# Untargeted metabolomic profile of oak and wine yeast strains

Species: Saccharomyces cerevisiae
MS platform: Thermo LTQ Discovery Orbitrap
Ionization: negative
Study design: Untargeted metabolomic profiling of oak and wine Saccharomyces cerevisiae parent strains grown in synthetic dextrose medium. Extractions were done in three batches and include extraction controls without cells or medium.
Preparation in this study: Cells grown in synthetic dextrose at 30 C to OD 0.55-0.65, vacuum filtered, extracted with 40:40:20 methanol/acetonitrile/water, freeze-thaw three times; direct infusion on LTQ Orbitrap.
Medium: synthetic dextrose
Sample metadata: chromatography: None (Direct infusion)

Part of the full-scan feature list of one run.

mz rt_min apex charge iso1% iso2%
145.098 0.35 4.7e4 - - -
276.854 0.35 3.2e4 - - -
164.098 0.36 1.1e5 - - -
195.689 0.36 6.5e4 - - -
657.093 0.36 5.4e4 - - -
137.028 0.36 4.1e4 - - -
656.100 0.37 3.8e5 - - -
656.147 0.37 2.4e5 - - -
164.081 0.37 8.1e4 - - -
72.952 0.37 3.0e4 - - -
164.101 0.38 7.5e4 - - -
234.882 0.38 3.6e4 - - -
372.785 0.38 2.9e4 - - -
236.861 0.39 2.9e5 - - -
326.578 0.39 2.2e5 - - -
656.545 0.39 2.0e5 - - -
159.007 0.39 1.6e5 - - -
164.067 0.39 1.0e5 - - -
164.047 0.39 8.9e4 - - -
160.950 0.39 8.3e4 - - -
336.817 0.39 8.1e4 - - -
196.963 0.39 6.8e4 - - -
72.910 0.39 6.2e4 - - -
72.918 0.39 5.9e4 - - -
72.907 0.39 4.9e4 - - -
656.058 0.39 2.9e5 3 75 -
656.224 0.39 2.3e5 - - -
72.913 0.39 5.6e4 - - -
656.112 0.40 1.7e5 - - -
163.972 0.40 1.1e5 - - -
72.874 0.40 8.0e4 - - -
72.880 0.40 6.0e4 - - -
72.900 0.40 5.6e4 - - -
655.565 0.41 4.4e5 3 135 -
198.905 0.41 1.4e5 - - -
326.597 0.41 1.1e5 - - -
163.980 0.41 8.1e4 - - -
93.035 0.41 3.8e4 - - -
196.926 0.41 2.8e4 - - -
655.826 0.42 2.5e5 - - -
220.887 0.42 1.3e5 - - -
164.006 0.42 8.1e4 - - -
164.041 0.42 6.9e4 - - -
190.892 0.42 3.6e4 - - -
655.757 0.43 3.6e5 - - -
655.661 0.43 2.4e5 - - -
157.064 0.43 1.7e5 - - -
163.966 0.43 7.3e4 - - -
163.997 0.43 6.7e4 - - -
72.863 0.43 6.3e4 - - -
72.879 0.43 6.3e4 - - -
72.871 0.43 6.0e4 - - -
72.869 0.43 5.6e4 - - -
211.060 0.43 5.2e4 - - -
139.017 0.43 5.0e4 - - -
104.044 0.43 3.7e4 - - -
655.687 0.43 2.6e5 3 151 -
655.775 0.43 2.3e5 - - -
115.017 0.43 1.4e5 - - -
164.020 0.43 9.8e4 - - -
72.896 0.43 7.1e4 - - -
154.916 0.43 6.9e4 - - -
180.989 0.43 4.5e4 - - -
419.495 0.43 3.1e4 - - -
97.030 0.43 2.9e4 - - -
196.409 0.43 2.6e4 - - -
655.985 0.44 4.2e5 - - -
163.958 0.44 1.3e5 - - -
164.000 0.44 7.2e4 - - -
72.892 0.44 7.0e4 - - -
72.891 0.44 6.9e4 - - -
320.843 0.44 4.5e4 - - -
72.855 0.44 3.8e4 - - -
204.913 0.44 3.0e4 - - -
655.806 0.45 4.5e5 - - -
326.589 0.45 2.0e5 - - -
163.935 0.45 7.9e4 - - -
655.503 0.45 7.7e4 - - -
163.909 0.45 7.3e4 - - -
72.853 0.45 5.6e4 - - -
72.852 0.45 5.0e4 - - -
72.859 0.45 5.0e4 - - -
72.861 0.45 4.8e4 - - -
699.705 0.45 4.3e4 - - -
72.857 0.45 4.1e4 - - -
655.936 0.46 3.5e5 - - -
163.983 0.46 9.7e4 - - -
163.991 0.46 9.1e4 - - -
72.882 0.46 7.3e4 - - -
72.888 0.46 6.3e4 - - -
656.325 0.47 2.6e5 - - -
656.146 0.47 2.5e5 - - -
656.256 0.47 1.9e5 - - -
164.064 0.47 6.8e4 - - -
72.888 0.47 5.1e4 - - -
656.398 0.48 2.2e5 - - -
72.951 0.48 4.4e4 - - -
203.093 0.48 3.2e4 - - -
656.285 0.49 4.6e5 2 43 -
656.479 0.49 1.9e5 - - -
164.052 0.49 9.8e4 - - -
164.076 0.49 7.5e4 - - -
72.909 0.49 6.7e4 - - -
656.656 0.49 6.7e4 - - -
163.987 0.49 5.1e4 - - -
163.976 0.50 8.6e4 - - -
164.015 0.50 7.8e4 - - -
163.956 0.50 5.7e4 - - -
72.885 0.50 4.8e4 - - -
337.205 0.50 3.1e4 - - -
656.245 0.51 2.8e5 - - -
164.023 0.51 9.0e4 - - -
164.027 0.51 7.5e4 - - -
72.919 0.51 6.2e4 - - -
326.551 0.51 5.2e4 - - -
164.058 0.51 6.7e4 - - -
326.612 0.51 3.6e4 - - -
59.050 0.52 2.2e5 - - -
163.963 0.52 8.1e4 - - -
163.949 0.52 7.5e4 - - -
94.981 0.52 3.7e4 - - -
87.315 0.52 3.6e4 - - -
164.084 0.53 1.1e5 - - -
72.926 0.53 6.7e4 - - -
73.030 0.53 5.6e4 - - -
91.040 0.53 3.7e4 - - -
656.342 0.54 3.0e5 - - -
326.574 0.54 2.2e5 - - -
164.096 0.54 9.3e4 - - -
164.073 0.54 7.7e4 - - -
72.933 0.54 6.1e4 - - -
72.938 0.54 6.1e4 - - -
164.101 0.55 1.3e5 - - -
656.695 0.55 8.0e4 - - -
72.902 0.55 6.7e4 - - -
72.936 0.55 6.5e4 - - -
164.131 0.55 6.0e4 - - -
656.467 0.55 3.6e5 - - -
656.560 0.55 2.9e5 - - -
326.594 0.55 1.6e5 - - -
164.112 0.55 1.0e5 - - -
164.119 0.55 6.9e4 - - -
72.945 0.55 5.5e4 - - -
656.412 0.56 4.2e5 - - -
164.060 0.56 1.2e5 - - -
72.940 0.56 6.3e4 - - -
81.643 0.56 3.1e4 - - -
72.922 0.57 7.6e4 - - -
72.926 0.57 7.2e4 - - -
195.685 0.57 5.0e4 - - -
196.410 0.57 2.7e4 - - -
163.944 0.57 2.0e4 - - -
656.442 0.58 3.4e5 - - -
164.087 0.58 8.8e4 - - -
164.134 0.58 7.8e4 - - -
164.183 0.58 5.8e4 - - -
72.947 0.58 5.1e4 - - -
79.958 0.58 3.0e4 - - -
656.061 0.59 1.4e5 - - -
72.908 0.59 8.5e4 - - -
655.800 0.59 7.7e4 - - -
655.564 0.59 3.8e4 - - -
656.169 0.59 3.2e5 - - -
655.902 0.59 2.8e5 - - -
655.848 0.59 2.8e5 - - -
326.559 0.59 7.3e4 - - -
163.988 0.60 5.6e4 - - -
263.149 0.60 3.2e4 - - -
72.868 0.60 2.5e4 - - -
101.061 0.60 2.5e4 - - -
656.610 0.61 2.2e5 - - -
164.146 0.61 6.5e4 - - -
72.931 0.61 6.3e4 - - -
99.043 0.61 3.1e4 - - -
137.028 0.61 3.1e4 - - -
656.590 0.62 3.4e5 - - -
656.692 0.62 2.5e5 - - -
164.137 0.62 9.0e4 - - -
164.175 0.62 8.3e4 - - -
72.942 0.62 6.1e4 - - -
164.195 0.62 4.9e4 - - -
72.956 0.62 4.6e4 - - -
72.962 0.62 4.3e4 - - -
656.269 0.63 4.0e5 - - -
356.958 0.63 2.8e4 - - -
656.178 0.63 3.0e5 - - -
656.842 0.63 1.1e5 - - -
656.799 0.63 1.1e5 - - -
72.945 0.63 6.1e4 - - -
72.933 0.63 5.9e4 - - -
699.636 0.63 4.9e4 - - -
164.185 0.63 3.8e4 - - -
656.627 0.64 3.5e5 - - -
656.528 0.64 2.7e5 - - -
164.156 0.64 8.6e4 - - -
164.083 0.64 7.7e4 - - -
72.958 0.64 6.5e4 - - -
164.165 0.64 6.4e4 - - -
164.128 0.64 6.3e4 - - -
72.967 0.64 6.2e4 - - -
